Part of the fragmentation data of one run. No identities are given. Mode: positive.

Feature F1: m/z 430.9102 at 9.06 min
[
    [95.0885,46]
    [98.9226,30]
    [111.0832,27]
    [146.0253,38]
    [158.9654,76]
    [182.8933,31]
    [184.8903,31]
    [186.8875,10]
    [203.1579,29]
    [206.9656,26]
    [217.1116,9]
    [218.1833,26]
    [268.1643,45]
    [287.1483,14]
    [311.2963,100]
    [312.3037,30]
    [312.6801,12]
    [313.2858,19]
    [313.3140,10]
    [314.0719,13]
    [371.1618,22]
    [385.1996,33]
    [403.2582,28]
    [414.1987,23]
    [429.3110,9]
]

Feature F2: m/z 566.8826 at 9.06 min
[
    [135.0764,11]
    [142.1764,9]
    [151.1956,14]
    [158.9652,71]
    [160.9641,6]
    [162.1303,6]
    [226.9530,100]
    [227.1911,8]
    [227.9476,16]
    [228.9586,12]
    [230.9294,10]
    [243.1581,12]
    [259.0775,11]
    [282.2921,9]
    [283.2896,13]
    [299.3012,9]
    [310.3090,9]
    [314.2094,11]
    [369.2318,12]
    [380.0063,8]
    [433.2028,7]
    [454.9948,8]
    [469.9622,10]
    [497.4536,10]
    [499.4354,7]
    [500.3877,9]
    [519.3886,10]
    [532.2128,7]
    [532.3873,9]
    [532.8649,9]
    [560.9198,7]
    [563.3627,14]
    [563.4011,16]
    [564.3698,26]
    [564.6121,9]
]

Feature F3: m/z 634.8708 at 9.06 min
[
    [122.0941,7]
    [158.9642,38]
    [194.9225,7]
    [199.1748,9]
    [216.0600,7]
    [226.9182,9]
    [226.9520,100]
    [226.9902,9]
    [229.1001,10]
    [242.9316,9]
    [242.9564,8]
    [265.9656,9]
    [294.9442,9]
    [300.9045,8]
    [311.3012,10]
    [329.2524,8]
    [331.2127,7]
    [351.1062,7]
    [362.9256,8]
    [366.1938,9]
    [366.9025,7]
    [370.2020,8]
    [389.2572,7]
    [411.3398,7]
    [465.2409,7]
    [497.4048,8]
    [522.2957,8]
    [552.1303,9]
    [571.4285,7]
    [591.2419,9]
    [602.3618,10]
    [611.2947,8]
    [617.2784,7]
    [631.4456,9]
    [632.1322,14]
    [632.4675,7]
]

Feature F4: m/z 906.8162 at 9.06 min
[
    [108.0313,15]
    [158.9621,41]
    [168.0451,13]
    [177.2153,13]
    [193.1150,13]
    [199.9874,12]
    [216.9239,11]
    [226.9521,100]
    [259.9240,11]
    [283.2694,26]
    [293.1763,12]
    [294.9374,21]
    [311.2948,11]
    [315.1945,14]
    [341.0318,13]
    [344.2370,13]
    [361.7322,11]
    [362.9291,67]
    [372.1403,11]
    [419.0126,13]
    [420.2113,13]
    [423.2113,11]
    [430.9168,26]
    [432.9087,11]
    [437.1638,12]
    [439.1547,11]
    [474.1178,10]
    [490.8657,12]
    [498.8945,19]
    [566.8916,11]
    [590.9807,13]
    [603.5444,13]
    [662.9332,15]
    [729.5259,10]
    [791.4747,14]
    [904.6656,13]
]

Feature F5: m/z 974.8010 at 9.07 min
[
    [147.1048,15]
    [150.0817,9]
    [158.9657,27]
    [162.9423,11]
    [179.9361,11]
    [189.0103,12]
    [217.9217,11]
    [220.7544,12]
    [226.9520,100]
    [226.9872,11]
    [241.0770,10]
    [243.9253,9]
    [243.9471,10]
    [265.9641,10]
    [298.9226,9]
    [309.1216,12]
    [316.0184,10]
    [327.9026,12]
    [362.9287,51]
    [366.6624,18]
    [405.2551,12]
    [424.1167,11]
    [427.2046,10]
    [430.6961,10]
    [430.9188,38]
    [431.9231,10]
    [452.7813,10]
    [456.8987,11]
    [462.4375,11]
    [488.9142,10]
    [498.9136,18]
    [507.8729,11]
    [566.8826,12]
    [616.6159,10]
    [669.6633,12]
    [784.7809,10]
]

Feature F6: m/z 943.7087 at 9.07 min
[
    [122.0919,13]
    [152.1712,13]
    [158.9653,14]
    [207.1375,13]
    [210.9908,13]
    [226.9521,42]
    [242.9259,13]
    [280.1960,15]
    [294.9428,19]
    [306.9105,16]
    [308.0972,21]
    [328.9053,13]
    [336.9203,13]
    [362.9391,13]
    [364.9418,14]
    [393.3991,15]
    [401.9443,15]
    [402.9465,15]
    [403.9699,16]
    [430.9223,26]
    [465.2237,13]
    [469.9209,15]
    [498.9029,20]
    [567.9131,13]
    [590.3470,17]
    [608.3311,13]
    [634.8423,16]
    [646.7880,16]
    [652.9069,14]
    [674.9064,17]
    [719.8229,14]
    [720.4662,26]
    [771.5671,15]
    [831.6025,15]
    [832.6130,15]
    [943.7130,100]
]

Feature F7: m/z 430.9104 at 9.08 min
[
    [124.0015,27]
    [152.1342,14]
    [156.0153,21]
    [158.9642,100]
    [160.9764,13]
    [161.9375,21]
    [167.8307,7]
    [167.9880,11]
    [170.1126,22]
    [182.9062,15]
    [215.0661,21]
    [226.9518,47]
    [236.1727,5]
    [242.0882,20]
    [275.1181,20]
    [290.1811,17]
    [311.2969,61]
    [312.2258,7]
    [312.2946,41]
    [313.3134,14]
    [314.2513,14]
    [373.1770,26]
    [429.1936,20]
    [429.3065,20]
]

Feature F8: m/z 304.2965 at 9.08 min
[
    [141.9057,21]
    [141.9887,5]
    [172.1147,21]
    [175.9191,23]
    [212.2357,100]
    [213.2457,13]
    [213.8099,10]
    [214.9464,13]
    [222.1135,15]
    [223.2659,5]
    [260.1385,17]
    [262.1133,11]
    [275.1709,18]
    [288.1538,28]
    [304.2964,63]
]

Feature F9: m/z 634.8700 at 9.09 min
[
    [111.9995,14]
    [113.1356,13]
    [158.9647,100]
    [159.9679,10]
    [183.9521,15]
    [226.9533,95]
    [227.0258,16]
    [227.9563,15]
    [247.9106,10]
    [283.2556,14]
    [296.0728,17]
    [299.9174,12]
    [311.3102,11]
    [311.3233,14]
    [331.2085,13]
    [362.9250,10]
    [372.1742,10]
    [375.8655,13]
    [409.1502,10]
    [430.9308,11]
    [431.3854,10]
    [451.1135,13]
    [452.7806,15]
    [500.1243,12]
    [522.3130,12]
    [565.1241,13]
    [567.2484,13]
    [585.3660,14]
    [586.0981,11]
    [598.9024,10]
    [630.9357,14]
    [631.4308,12]
    [631.5958,12]
    [632.3964,10]
    [632.4335,14]
    [633.1524,13]
]

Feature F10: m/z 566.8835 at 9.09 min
[
    [130.1622,10]
    [155.0720,12]
    [158.9633,100]
    [159.9664,17]
    [194.1699,12]
    [195.0167,19]
    [210.0981,16]
    [215.1332,11]
    [226.9515,88]
    [230.9229,9]
    [232.0157,12]
    [259.0002,10]
    [281.0824,10]
    [295.1557,13]
    [298.3408,10]
    [298.9152,14]
    [310.3190,8]
    [312.3032,8]
    [362.9326,12]
    [371.1515,13]
    [395.3036,9]
    [459.2152,9]
    [461.2904,9]
    [487.2381,10]
    [511.9394,10]
    [538.3038,18]
    [561.5305,9]
    [563.3791,11]
    [563.4247,16]
    [563.4625,8]
    [564.3779,37]
    [564.4834,12]
    [564.5732,12]
    [564.6489,9]
    [565.1219,12]
    [565.3775,9]
]

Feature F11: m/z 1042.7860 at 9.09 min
[
    [146.0515,8]
    [152.0311,9]
    [158.9715,8]
    [207.0655,7]
    [216.9235,8]
    [226.9515,100]
    [227.9593,7]
    [232.8809,7]
    [233.1726,12]
    [242.9188,9]
    [258.9105,10]
    [272.9764,12]
    [304.9814,8]
    [306.8821,8]
    [333.9890,9]
    [361.9134,10]
    [362.9322,31]
    [398.0784,10]
    [430.9197,26]
    [432.2043,8]
    [437.3670,8]
    [497.1097,11]
    [498.9011,34]
    [508.1457,8]
    [566.8820,10]
    [592.8585,8]
    [643.7585,8]
    [684.6975,9]
    [702.8356,8]
    [706.4440,8]
    [812.5080,9]
    [927.7146,9]
    [1028.2891,11]
    [1038.8182,13]
    [1039.7889,14]
    [1040.6823,8]
]

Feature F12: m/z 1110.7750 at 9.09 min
[
    [101.8558,14]
    [135.0006,13]
    [158.9680,16]
    [207.0827,12]
    [217.1200,13]
    [226.9525,100]
    [227.9516,16]
    [228.9616,13]
    [242.9251,12]
    [273.1869,14]
    [289.9676,12]
    [294.2878,12]
    [294.9397,18]
    [303.0588,17]
    [306.9100,11]
    [311.9445,14]
    [342.8789,12]
    [362.9279,27]
    [429.2220,15]
    [430.9160,57]
    [434.8883,13]
    [437.1755,13]
    [450.3191,11]
    [473.2896,13]
    [498.8990,25]
    [509.2276,11]
    [566.8917,30]
    [584.2542,11]
    [633.9038,11]
    [634.8889,14]
    [737.1728,11]
    [787.8101,11]
    [838.8573,13]
    [861.1072,11]
    [933.7372,12]
    [947.0302,11]
]

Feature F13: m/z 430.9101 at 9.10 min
[
    [95.0864,15]
    [148.9304,14]
    [158.9629,66]
    [184.8981,16]
    [226.9520,17]
    [235.0730,14]
    [271.1053,17]
    [283.2690,8]
    [297.0771,16]
    [301.0215,19]
    [311.2968,100]
    [311.9235,7]
    [312.2987,22]
    [339.2621,10]
    [341.2745,15]
    [365.0896,7]
    [429.2551,17]
    [429.3237,37]
]

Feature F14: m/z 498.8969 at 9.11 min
[
    [96.0164,12]
    [129.9829,18]
    [145.0479,21]
    [158.9644,100]
    [162.9498,22]
    [172.1461,24]
    [184.8846,6]
    [205.2139,29]
    [217.1113,25]
    [226.9498,77]
    [252.8805,23]
    [254.1385,25]
    [287.0198,22]
    [296.3264,18]
    [298.9153,17]
    [330.2278,23]
    [352.1060,13]
    [454.3194,23]
    [456.2559,29]
    [469.7372,25]
    [496.2684,13]
    [496.3172,19]
    [497.2490,17]
    [497.3500,25]
]

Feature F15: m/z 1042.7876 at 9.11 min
[
    [122.1534,15]
    [141.1386,16]
    [155.1216,15]
    [158.9625,16]
    [178.9148,13]
    [222.2144,25]
    [226.9516,100]
    [227.9685,14]
    [242.9158,14]
    [255.9153,23]
    [288.7386,14]
    [292.9442,12]
    [294.9421,23]
    [305.8893,14]
    [325.2051,15]
    [362.9256,37]
    [388.1540,13]
    [430.9120,36]
    [436.7222,13]
    [475.3921,15]
    [498.9015,24]
    [499.8965,12]
    [525.1462,14]
    [566.9130,26]
    [567.8412,14]
    [600.8915,15]
    [635.8548,12]
    [691.8250,12]
    [703.8704,14]
    [705.3867,19]
    [770.8442,14]
    [773.8233,15]
    [803.7441,12]
    [903.6182,14]
    [1039.7928,14]
    [1040.7911,22]
]

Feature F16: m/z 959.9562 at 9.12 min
[
    [129.9920,33]
    [158.9601,72]
    [174.9385,45]
    [216.9295,43]
    [226.9536,100]
    [242.9251,35]
    [243.9451,41]
    [281.9474,64]
    [298.9256,51]
    [312.9085,34]
    [314.0044,41]
    [337.2451,39]
    [352.9019,50]
    [362.9246,46]
    [370.9888,33]
    [373.1502,35]
    [374.1698,47]
    [439.1630,46]
    [448.8802,36]
    [449.9055,40]
    [465.2102,38]
    [473.3504,48]
    [476.8731,42]
    [483.3273,45]
    [502.8921,36]
    [537.8700,40]
    [563.4721,33]
    [566.8646,34]
    [572.7892,50]
    [667.1874,54]
    [733.8157,38]
    [765.0782,45]
    [770.8309,33]
    [786.5427,40]
    [899.6678,43]
    [955.7294,42]
]

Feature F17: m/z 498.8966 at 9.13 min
[
    [139.0727,15]
    [140.0438,13]
    [142.9416,18]
    [156.9292,10]
    [158.9643,100]
    [162.9441,19]
    [163.1151,15]
    [174.1288,12]
    [180.1578,14]
    [182.8984,18]
    [184.8876,23]
    [199.0933,16]
    [226.9489,22]
    [227.2271,5]
    [228.9495,13]
    [252.8776,10]
    [268.0111,16]
    [269.0711,19]
    [296.3302,15]
    [298.9191,11]
    [420.2602,15]
    [433.2856,13]
    [456.3203,13]
    [458.3463,13]
    [458.5381,17]
    [495.7460,11]
    [496.3378,16]
]

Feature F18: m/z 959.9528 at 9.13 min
[
    [97.0863,33]
    [107.9683,42]
    [131.0541,38]
    [158.9644,58]
    [179.8133,43]
    [226.9002,39]
    [226.9508,100]
    [227.9748,40]
    [252.9124,42]
    [265.9554,37]
    [270.9877,32]
    [280.9094,36]
    [331.2054,36]
    [338.2624,31]
    [347.1160,34]
    [350.9421,34]
    [362.9293,96]
    [371.1580,32]
    [375.2259,42]
    [391.9595,32]
    [413.2104,41]
    [430.9039,48]
    [431.9195,37]
    [462.8656,31]
    [464.2111,36]
    [469.9104,35]
    [481.9156,40]
    [485.8867,34]
    [537.9307,34]
    [540.9493,47]
    [634.8774,39]
    [812.7306,42]
    [849.5485,40]
    [875.5242,34]
    [944.7852,41]
    [957.6266,32]
]

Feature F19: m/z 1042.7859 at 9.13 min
[
    [107.0694,28]
    [158.9632,44]
    [200.9624,16]
    [226.9513,77]
    [232.8995,16]
    [238.1409,23]
    [242.9297,21]
    [257.7082,18]
    [287.1685,18]
    [316.1281,18]
    [327.9066,18]
    [362.9234,43]
    [363.9183,17]
    [364.9265,18]
    [406.9597,19]
    [420.8847,18]
    [430.9117,100]
    [432.9170,28]
    [439.1552,18]
    [446.8968,17]
    [494.1254,17]
    [498.8979,27]
    [565.1323,21]
    [634.8886,18]
    [635.8907,17]
    [657.6660,25]
    [685.4539,18]
    [702.8625,17]
    [732.4101,22]
    [746.9113,19]
    [758.5415,18]
    [796.7637,17]
    [855.4236,18]
    [1036.6941,18]
    [1038.7714,17]
    [1040.7159,17]
]

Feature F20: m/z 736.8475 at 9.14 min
[
    [101.0241,19]
    [128.9595,27]
    [129.9854,23]
    [141.9344,27]
    [148.9379,25]
    [158.9661,100]
    [185.0798,30]
    [191.0709,20]
    [197.9828,25]
    [223.1384,19]
    [226.9508,78]
    [239.0817,19]
    [252.8808,21]
    [291.1555,23]
    [311.0141,22]
    [327.9030,19]
    [329.2451,36]
    [362.9312,24]
    [371.1695,26]
    [381.3071,25]
    [430.9084,22]
    [431.9195,23]
    [437.8632,22]
    [438.4423,20]
    [469.9665,19]
    [493.8777,22]
    [498.9018,19]
    [516.5258,19]
    [518.3096,33]
    [538.8220,19]
    [560.3401,29]
    [565.3453,19]
    [575.4366,20]
    [670.9515,19]
    [700.3589,21]
    [733.4973,43]
]

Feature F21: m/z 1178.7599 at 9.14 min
[
    [154.0355,17]
    [158.9639,41]
    [226.9530,87]
    [227.9598,32]
    [242.9223,22]
    [265.9720,19]
    [270.9812,19]
    [294.9203,26]
    [307.9085,21]
    [320.8807,17]
    [336.9349,27]
    [344.8762,17]
    [362.9226,100]
    [374.7788,37]
    [378.8974,19]
    [420.4928,26]
    [429.3217,21]
    [431.9030,21]
    [446.8895,19]
    [465.2234,24]
    [498.9044,37]
    [566.8932,34]
    [582.8456,17]
    [634.8473,17]
    [634.8960,50]
    [636.8950,17]
    [675.1029,22]
    [702.8631,17]
    [737.0389,18]
    [770.8430,18]
    [790.8197,17]
    [796.8096,19]
    [861.7863,24]
    [862.8383,22]
    [1034.6700,22]
    [1042.8167,21]
]

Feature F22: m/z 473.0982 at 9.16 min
[
    [116.0541,65]
    [118.0487,44]
    [136.0660,35]
    [142.1242,36]
    [152.1688,50]
    [153.0023,44]
    [158.9679,44]
    [166.0130,41]
    [172.1176,100]
    [200.8582,45]
    [213.0137,41]
    [217.1146,32]
    [288.0328,24]
    [294.0085,23]
    [298.2315,39]
    [380.3286,23]
    [454.3329,28]
]

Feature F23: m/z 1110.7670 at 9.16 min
[
    [224.8782,35]
    [226.9533,100]
    [228.9556,28]
    [242.9156,41]
    [243.9192,47]
    [294.9353,29]
    [296.1625,31]
    [325.9132,29]
    [349.1326,43]
    [362.9182,64]
    [363.9579,31]
    [364.9225,39]
    [366.7083,36]
    [432.8640,51]
    [434.8907,32]
    [439.1471,31]
    [465.2125,44]
    [498.9013,49]
    [507.8687,30]
    [518.8628,36]
    [526.8453,34]
    [563.9221,34]
    [566.8861,36]
    [634.8937,33]
    [646.5808,40]
    [651.8701,29]
    [685.4543,29]
    [694.8712,37]
    [712.7653,29]
    [755.5744,40]
    [810.7407,38]
    [817.3334,30]
    [880.2305,38]
    [893.7869,31]
    [899.3829,42]
    [1080.5850,30]
]

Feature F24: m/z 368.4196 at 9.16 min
[
    [98.9167,72]
    [279.8497,76]
    [282.2822,86]
    [303.1530,100]
    [305.1975,62]
    [310.3092,74]
    [324.3289,66]
    [326.3301,66]
    [365.1473,54]
    [366.7350,40]
]

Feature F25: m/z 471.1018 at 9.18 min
[
    [116.0526,38]
    [117.0518,29]
    [128.1404,32]
    [170.9760,28]
    [172.1192,100]
    [173.2136,10]
    [184.8882,22]
    [185.0474,10]
    [187.0891,35]
    [189.0078,19]
    [189.2213,3]
    [195.9829,31]
    [204.0982,33]
    [276.8414,27]
    [311.2848,29]
    [313.7618,9]
    [337.3117,34]
    [469.3372,19]
]

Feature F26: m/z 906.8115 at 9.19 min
[
    [177.1386,19]
    [218.9191,23]
    [223.0805,18]
    [226.9487,100]
    [240.9103,21]
    [244.7313,26]
    [255.1237,25]
    [255.2254,21]
    [277.1793,17]
    [283.2730,20]
    [294.9376,24]
    [298.8678,17]
    [308.8735,22]
    [311.2988,22]
    [317.1873,18]
    [343.0124,20]
    [349.7280,17]
    [359.8839,21]
    [362.9327,48]
    [390.8535,25]
    [413.2760,23]
    [420.8851,19]
    [427.9417,18]
    [429.0953,19]
    [430.9173,36]
    [431.9200,19]
    [434.8493,17]
    [492.8216,18]
    [566.9180,21]
    [567.8757,18]
    [569.0858,19]
    [610.7295,18]
    [661.8171,18]
    [706.8638,18]
    [741.4391,20]
    [904.5598,17]
]

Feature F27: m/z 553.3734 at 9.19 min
[
    [117.9579,17]
    [119.9551,41]
    [135.9733,42]
    [158.9755,44]
    [168.9417,32]
    [184.9527,55]
    [184.9716,19]
    [205.0775,37]
    [215.1309,41]
    [226.9664,32]
    [234.9088,20]
    [254.9679,32]
    [265.8684,50]
    [272.1819,35]
    [287.8742,45]
    [297.9636,34]
    [298.3450,57]
    [301.9207,35]
    [313.1804,45]
    [334.7832,35]
    [367.1965,33]
    [371.2197,40]
    [454.9400,36]
    [510.8605,36]
    [515.9656,30]
    [518.8449,52]
    [528.9628,37]
    [545.9608,45]
    [550.6288,100]
    [551.2613,28]
    [551.3422,61]
    [551.4108,29]
    [551.6259,39]
]

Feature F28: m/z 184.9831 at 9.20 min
[
    [98.9620,29]
    [100.9342,44]
    [100.9592,33]
    [115.9626,19]
    [116.9742,100]
    [117.9602,34]
    [118.9692,99]
    [126.9676,34]
    [128.9632,39]
    [130.0241,40]
    [130.9495,25]
    [132.9591,36]
    [133.9432,35]
    [156.0729,31]
    [158.0960,40]
    [168.0634,16]
    [170.0865,63]
    [171.0996,35]
    [172.1126,22]
]

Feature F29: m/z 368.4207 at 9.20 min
[
    [142.9941,38]
    [169.1177,4]
    [197.1326,31]
    [245.1550,41]
    [249.2199,23]
    [268.2690,33]
    [279.0016,20]
    [324.3274,30]
    [326.3520,39]
    [351.1477,34]
    [353.1908,24]
    [368.4252,100]
]

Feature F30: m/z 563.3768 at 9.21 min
[
    [156.1401,35]
    [158.9618,24]
    [210.2228,30]
    [221.9273,18]
    [226.9525,20]
    [251.9009,12]
    [254.2503,16]
    [259.0330,6]
    [282.2825,22]
    [302.2183,7]
    [312.7650,27]
    [331.2131,15]
    [339.1640,27]
    [355.2811,18]
    [396.2154,33]
    [487.4329,28]
    [497.2722,30]
    [519.0673,14]
    [542.6410,31]
    [542.9624,33]
    [545.2916,33]
    [546.9753,16]
    [560.3974,17]
    [561.3260,24]
    [561.3763,27]
    [561.4391,24]
    [561.4722,15]
    [563.3840,100]
]

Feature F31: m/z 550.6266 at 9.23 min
[
    [97.9530,48]
    [99.9865,53]
    [115.9603,25]
    [117.9566,42]
    [123.1167,46]
    [129.9853,49]
    [144.0740,37]
    [162.9422,36]
    [196.0718,42]
    [261.0578,33]
    [263.8857,64]
    [298.3584,45]
    [307.1964,26]
    [315.1520,21]
    [316.7475,25]
    [324.9291,32]
    [330.8287,45]
    [346.8934,32]
    [350.8786,27]
    [362.9292,45]
    [368.0851,24]
    [377.9796,15]
    [383.9504,45]
    [384.8245,13]
    [385.4612,44]
    [421.9959,57]
    [433.1985,58]
    [433.9403,26]
    [453.9465,32]
    [477.8911,49]
    [544.6959,21]
    [548.2878,32]
    [550.6262,100]
]

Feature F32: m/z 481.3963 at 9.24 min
[
    [140.1491,68]
    [141.1364,36]
    [145.9291,59]
    [145.9916,50]
    [153.1499,55]
    [198.0443,16]
    [201.0301,78]
    [213.0164,59]
    [266.8653,46]
    [283.2592,39]
    [297.8601,37]
    [302.2177,13]
    [321.1337,7]
    [342.2599,100]
    [343.2553,51]
    [357.1361,50]
    [450.2310,42]
    [461.1584,17]
    [465.2278,32]
    [479.2452,57]
    [479.3933,51]
]

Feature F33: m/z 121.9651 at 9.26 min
[
    [106.0666,100]
    [107.0738,71]
    [117.6228,17]
]

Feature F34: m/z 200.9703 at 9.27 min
[
    [117.9362,50]
    [145.0744,45]
    [146.0878,54]
    [156.0876,100]
    [171.0903,43]
    [172.0941,36]
    [183.0947,43]
    [184.1066,42]
]

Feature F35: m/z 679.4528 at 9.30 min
[
    [158.9581,37]
    [175.9539,44]
    [216.9242,29]
    [216.9477,52]
    [260.9618,5]
    [270.9816,31]
    [326.8952,35]
    [361.2332,15]
    [439.1684,23]
    [472.7284,33]
    [472.7673,37]
    [500.7536,30]
    [614.3553,36]
    [618.5112,11]
    [642.4179,53]
    [677.1274,18]
    [677.4434,30]
    [679.4493,100]
]

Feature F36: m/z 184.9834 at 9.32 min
[
    [98.9635,43]
    [100.9721,23]
    [103.0568,32]
    [115.9625,25]
    [116.1147,34]
    [116.9699,100]
    [118.9630,32]
    [120.9708,20]
    [126.9670,24]
    [130.9562,27]
    [137.9788,40]
    [156.1125,15]
    [157.0860,22]
    [169.0787,12]
    [171.1216,24]
]

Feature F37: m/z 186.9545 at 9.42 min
[
    [97.9905,45]
    [98.9266,28]
    [98.9581,32]
    [100.9321,35]
    [100.9567,100]
    [102.9335,17]
    [114.9609,43]
    [116.9742,38]
    [118.9728,28]
    [119.9745,29]
    [120.9682,34]
    [127.9703,36]
    [128.0997,9]
    [128.1471,16]
    [128.9636,46]
    [139.9613,30]
    [147.0300,34]
    [148.9670,27]
    [150.9607,40]
    [158.9603,33]
    [161.0727,36]
]

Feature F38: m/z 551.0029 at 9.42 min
[
    [96.1238,75]
    [102.0690,73]
    [111.9807,79]
    [115.9585,77]
    [117.9578,73]
    [119.9593,88]
    [121.1328,65]
    [125.9482,71]
    [136.0845,71]
    [158.9176,63]
    [166.9426,83]
    [186.9174,85]
    [207.8972,65]
    [220.9378,65]
    [288.9115,75]
    [327.9319,90]
    [340.8444,67]
    [347.8654,67]
    [350.8228,73]
    [361.7776,69]
    [362.8801,73]
    [371.8024,79]
    [378.8199,79]
    [412.7619,88]
    [415.9747,71]
    [454.9225,88]
    [457.2603,85]
    [461.3766,81]
    [463.7352,81]
    [483.7568,77]
    [487.7530,88]
    [493.7184,100]
    [507.7024,79]
    [530.4143,71]
    [545.8672,73]
    [548.3812,73]
]

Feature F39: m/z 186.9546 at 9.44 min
[
    [97.9688,25]
    [99.9567,34]
    [100.9321,35]
    [100.9641,55]
    [101.9364,58]
    [105.9335,17]
    [114.9573,19]
    [117.9319,40]
    [118.9685,100]
    [127.9714,35]
    [128.9324,27]
    [128.9640,28]
    [129.9582,42]
    [130.9630,45]
    [148.9039,32]
    [151.1295,18]
    [152.9505,37]
    [158.0983,48]
    [160.9161,64]
    [171.0799,40]
]

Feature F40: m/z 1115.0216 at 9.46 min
[
    [113.0679,10]
    [114.1052,8]
    [149.0131,8]
    [150.9851,5]
    [165.1907,7]
    [176.0248,18]
    [192.0222,13]
    [194.0374,100]
    [194.1756,2]
    [195.0420,10]
    [196.0335,22]
    [197.0288,6]
    [197.0679,7]
    [198.0470,7]
    [198.1003,6]
    [204.0239,6]
    [205.2368,7]
    [207.0027,6]
    [474.8371,9]
    [630.7863,5]
    [724.5934,6]
    [724.6309,4]
    [779.6647,8]
    [820.5333,8]
    [869.2805,2]
    [872.1935,10]
    [885.6289,7]
    [894.7559,6]
    [906.2471,12]
    [911.1368,8]
    [912.2665,2]
    [921.9847,3]
    [930.5296,5]
    [957.5027,8]
    [988.4185,5]
    [1108.9193,6]
]

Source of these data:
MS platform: maXis
Sample: run type: standard; method: Bruker maXis qTOF, positive ESI, C18 reversed phase LC-MS/MS; material: natural product library compound MLS001140855
Title: NIH Natural Products Library
Repository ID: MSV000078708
